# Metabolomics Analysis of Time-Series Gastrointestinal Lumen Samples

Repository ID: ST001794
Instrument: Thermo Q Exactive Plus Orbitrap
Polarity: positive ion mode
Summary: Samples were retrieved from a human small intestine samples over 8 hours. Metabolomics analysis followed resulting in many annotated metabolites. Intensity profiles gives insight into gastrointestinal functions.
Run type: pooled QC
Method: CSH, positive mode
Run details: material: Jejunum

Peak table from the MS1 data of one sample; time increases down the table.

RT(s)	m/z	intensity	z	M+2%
297	278.8945	1.9e5	-	-
297	733.6134	1.6e5	1	-
298	772.5977	3.4e5	1	-
298	580.5323	2.0e5	-	-
298	281.2682	1.5e5	-	-
298	411.3640	5.1e5	1	-
298	216.9236	5.0e5	-	-
298	777.5518	4.0e5	1	-
298	480.3973	3.1e5	-	-
298	608.8795	2.1e5	-	-
298	225.2102	2.1e5	-	-
298	424.8985	1.9e5	-	-
298	153.1392	1.9e5	-	-
298	552.5013	1.9e5	1	-
298	642.6325	1.9e5	1	-
299	139.1235	7.2e5	-	-
299	822.5274	2.9e5	1	-
299	472.9041	2.9e5	-	-
299	336.2523	1.9e5	-	-
299	142.0043	3.1e5	-	-
299	626.4838	2.8e5	-	-
300	603.4083	3.0e5	1	-
300	196.1825	1.7e5	-	-
301	1215.7753	2.1e5	1	-
301	598.4522	1.9e5	-	-
301	430.2452	1.4e5	-	-
301	214.0680	1.5e5	-	-
301	535.4381	2.4e5	1	-
301	580.4963	2.1e5	-	-
301	1210.8180	1.5e5	1	-
302	872.5431	9.1e5	1	15
302	505.4473	3.7e5	1	-
302	862.5145	2.5e5	1	37
302	510.4901	3.1e5	1	-
302	940.5305	2.8e5	1	-
302	195.6396	2.8e5	-	-
302	533.4200	2.0e5	-	-
302	805.0564	1.9e5	-	-
302	415.2742	1.9e5	-	-
302	195.6453	1.8e5	-	-
303	705.5936	4.5e5	1	-
303	532.4720	4.4e5	1	-
303	820.5283	2.0e5	1	-
303	492.4792	1.7e5	-	-
304	429.2418	5.1e5	-	-
304	418.3696	4.8e5	1	-
304	463.4277	3.7e5	1	-
304	198.1775	3.0e5	-	-
304	722.5575	2.8e5	1	-
305	449.3393	2.8e5	-	-
305	196.1809	1.5e5	-	-
305	214.0710	2.3e5	-	-
306	830.5696	4.2e5	1	-
306	803.5475	1.6e5	-	-
306	838.5127	3.1e5	1	37
307	214.1490	7.0e5	-	-
307	1159.8390	2.8e5	2	-
307	796.5291	5.2e5	-	-
307	798.5362	2.7e5	1	-
307	794.5609	2.4e5	-	-
307	916.5291	1.9e5	-	-
307	771.5676	1.8e5	-	-
307	1173.8453	1.7e5	-	-
307	862.5501	1.7e5	-	-
307	842.0599	1.6e5	-	-
307	184.0742	1.0e6	-	-
307	189.8904	6.3e5	-	-
307	1140.3529	4.7e5	-	-
307	125.0003	3.6e5	-	-
307	1173.3448	3.3e5	-	-
307	828.0521	2.4e5	2	-
307	214.0637	2.3e5	-	-
307	1186.8475	2.3e5	-	-
307	757.5579	2.2e5	-	-
308	1516.1365	6.6e5	1	56
308	1138.8491	6.2e5	2	-
308	1538.1192	6.1e5	1	59
308	774.0704	5.5e5	-	-
308	781.0556	4.9e5	1	-
308	769.5606	4.4e5	2	-
308	1153.3578	4.4e5	-	-
308	1147.8385	3.3e5	2	-
308	1476.6457	2.8e5	-	-
308	1566.1307	2.6e5	-	-
308	717.2256	2.3e5	-	-
308	214.1026	9.8e5	-	-
308	189.6451	8.5e5	-	-
308	749.0755	5.6e5	2	-
308	802.6096	4.7e5	1	-
308	717.9428	4.7e5	1	-
308	1477.6554	4.2e5	-	-
308	189.8958	4.0e5	-	-
308	850.5505	2.7e5	-	-
309	179.6458	7.8e5	-	-
309	179.6508	5.8e5	-	-
309	1152.3521	4.5e5	2	-
309	717.2571	3.4e5	-	-
309	1524.1502	2.4e5	1	-
309	1187.3524	2.4e5	-	-
309	1166.8605	2.2e5	-	-
